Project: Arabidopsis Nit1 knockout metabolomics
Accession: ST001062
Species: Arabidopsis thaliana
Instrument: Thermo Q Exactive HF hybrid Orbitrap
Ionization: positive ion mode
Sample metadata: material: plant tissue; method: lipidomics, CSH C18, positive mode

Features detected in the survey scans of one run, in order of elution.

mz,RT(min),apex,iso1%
801.733,8.55,6.6e5,26
131.163,8.55,2.3e6,-
718.687,8.56,3.2e6,57
240.269,8.56,1.4e6,18
736.662,8.56,5.5e5,53
836.729,8.57,8.7e5,62
597.489,8.58,1.2e6,44
599.505,8.58,1.2e6,42
522.562,8.58,1.2e6,40
747.609,8.58,6.7e5,-
766.651,8.60,3.1e6,59
710.646,8.61,2.0e6,51
748.613,8.61,5.6e5,-
163.133,8.63,1.6e6,-
214.102,8.63,1.4e6,-
413.267,8.65,1.8e6,29
626.588,8.65,1.6e6,58
712.661,8.65,1.6e6,53
397.384,8.65,1.5e6,32
324.217,8.65,1.4e6,19
715.602,8.65,1.0e6,-
851.674,8.65,7.7e5,59
681.634,8.65,7.3e5,-
445.368,8.65,7.2e5,39
941.653,8.65,6.6e5,53
846.720,8.65,6.1e5,66
1015.810,8.65,5.5e5,-
602.551,8.66,7.2e5,43
1042.282,8.67,9.8e5,56
1040.283,8.68,8.1e5,99
675.589,8.68,7.3e5,61
670.636,8.68,6.6e5,69
383.368,8.68,5.9e5,27
792.612,8.69,8.6e5,63
878.724,8.69,7.3e5,60
1016.846,8.70,2.0e6,78
439.394,8.70,2.0e6,37
421.383,8.70,1.8e6,36
739.601,8.70,1.7e6,53
734.646,8.70,1.3e6,54
750.631,8.70,2.2e6,-
718.683,8.70,2.0e6,47
789.595,8.70,1.5e6,57
772.614,8.70,1.5e6,-
395.368,8.70,8.6e5,-
295.227,8.70,8.0e5,26
749.624,8.70,7.6e5,-
205.123,8.70,7.1e5,-
192.163,8.70,6.6e5,-
423.400,8.70,6.4e5,36
601.499,8.70,5.5e5,50
533.437,8.70,5.1e5,39
191.107,8.71,1.4e6,11
151.076,8.71,9.6e5,-
920.313,8.73,1.4e6,89
214.074,8.74,6.9e5,-
633.598,8.75,5.4e5,51
880.628,8.76,8.9e5,64
691.604,8.76,5.7e5,49
636.645,8.77,2.5e6,53
209.081,8.77,1.5e6,-
639.512,8.77,1.4e6,44
409.384,8.77,1.4e6,33
675.586,8.77,1.4e6,44
862.618,8.77,1.2e6,68
367.336,8.77,1.2e6,31
704.635,8.77,1.2e6,53
415.430,8.77,1.2e6,25
191.071,8.77,1.1e6,-
709.591,8.77,7.2e5,56
1013.764,8.77,7.0e5,52
637.556,8.77,5.4e5,54
634.557,8.78,7.1e5,-
680.599,8.79,2.3e6,55
1039.780,8.79,1.0e6,69
1021.801,8.79,8.8e5,75
722.703,8.79,7.9e5,51
1034.825,8.79,7.4e5,-
840.709,8.79,5.2e5,54
543.493,8.79,6.1e5,42
782.646,8.83,8.5e5,70
861.737,8.83,1.1e6,41
828.699,8.83,5.5e5,63
163.133,8.84,1.8e6,-
1042.275,8.84,6.4e5,-
1124.377,8.85,1.2e6,108
722.666,8.85,6.3e5,40
395.368,8.85,6.0e5,-
727.622,8.85,5.7e5,71
263.820,8.86,3.3e6,-
264.069,8.86,3.1e6,35
263.570,8.86,3.1e6,-
865.689,8.86,2.9e6,42
1105.310,8.86,2.6e6,109
1082.312,8.86,2.6e6,92
1057.347,8.86,2.5e6,-
1055.432,8.86,2.3e6,84
1081.311,8.86,2.3e6,-
860.733,8.86,2.1e6,-
264.319,8.86,1.9e6,19
264.078,8.86,1.9e6,32
263.829,8.86,1.9e6,-
263.579,8.86,1.8e6,-
1040.274,8.86,1.4e6,91
1057.400,8.86,1.1e6,55
264.328,8.86,1.1e6,19
871.679,8.86,1.1e6,60
617.571,8.86,1.0e6,-
1039.277,8.86,9.6e5,-
1055.469,8.86,7.6e5,-
866.728,8.87,1.5e6,77
616.567,8.87,1.4e6,-
214.101,8.88,1.5e6,-
599.504,8.90,5.6e5,-
398.387,8.90,5.5e5,-
713.586,8.90,5.5e5,-
708.630,8.91,1.4e6,-
397.383,8.92,1.9e6,-
806.628,8.93,1.1e6,61
882.735,8.93,7.4e5,88
709.634,8.93,6.9e5,-
704.635,8.94,5.3e6,51
913.669,8.94,1.7e6,61
920.770,8.94,1.6e6,54
324.217,8.94,1.4e6,-
919.751,8.94,1.3e6,-
764.636,8.94,1.3e6,48
962.819,8.94,1.2e6,68
350.255,8.94,9.2e5,-
191.071,8.94,9.0e5,-
717.675,8.94,7.3e5,21
543.493,8.94,6.8e5,53
747.609,8.94,6.5e5,44
411.363,8.94,5.8e5,-
709.591,8.94,5.5e5,69
279.141,8.94,5.3e5,-
828.725,8.94,5.2e5,47
425.378,8.94,5.2e5,-
504.515,8.96,1.0e6,34
614.589,8.96,8.1e5,51
896.788,8.97,5.7e5,77
901.742,8.98,7.1e5,64
611.556,8.99,1.0e6,-
1016.845,9.00,3.0e6,74
413.267,9.00,2.6e6,27
1021.800,9.00,1.5e6,80
744.667,9.00,1.2e6,47
940.798,9.00,9.2e5,52
945.754,9.00,5.6e5,50
918.756,9.00,5.4e5,66
226.952,9.01,7.6e5,-
216.923,9.01,5.9e5,-
684.630,9.02,5.5e5,58
756.702,9.06,2.2e6,54
686.646,9.06,2.2e6,58
854.725,9.06,9.0e5,-
413.378,9.06,7.3e5,26
956.807,9.06,6.8e5,59
214.080,9.08,1.9e6,-
214.074,9.09,6.9e5,-
688.661,9.10,1.6e6,53
1115.302,9.10,9.1e5,88
880.740,9.10,8.3e5,55
1114.301,9.10,6.5e5,-
855.727,9.10,6.1e5,-
1044.844,9.10,5.4e5,-
763.676,9.11,1.3e6,62
694.615,9.11,6.4e5,56
380.280,9.11,6.2e5,-
214.102,9.12,1.4e6,-
805.662,9.12,2.9e6,-
745.670,9.12,9.4e5,-
285.258,9.12,8.8e5,-
600.559,9.12,7.3e5,-
849.648,9.12,7.3e5,-
313.289,9.12,6.5e5,-
747.608,9.12,6.5e5,-
807.667,9.12,6.1e5,-
786.807,9.12,6.0e5,-
191.180,9.13,1.8e6,-
189.164,9.13,1.7e6,12
381.352,9.13,1.6e6,35
135.117,9.13,1.2e6,-
531.493,9.13,1.1e6,-
463.430,9.13,1.1e6,-
188.055,9.13,1.0e6,-
177.164,9.13,9.8e5,-
271.242,9.13,7.5e5,-
353.321,9.13,7.3e5,-
423.399,9.13,6.0e5,-
557.509,9.13,5.2e5,-
196.180,9.15,5.5e6,18
196.186,9.15,3.5e6,17
196.431,9.15,3.3e6,-
341.321,9.15,2.6e6,30
217.195,9.15,2.2e6,17
196.436,9.15,2.2e6,-
477.446,9.15,2.1e6,38
327.305,9.15,1.9e6,34
811.745,9.15,1.9e6,63
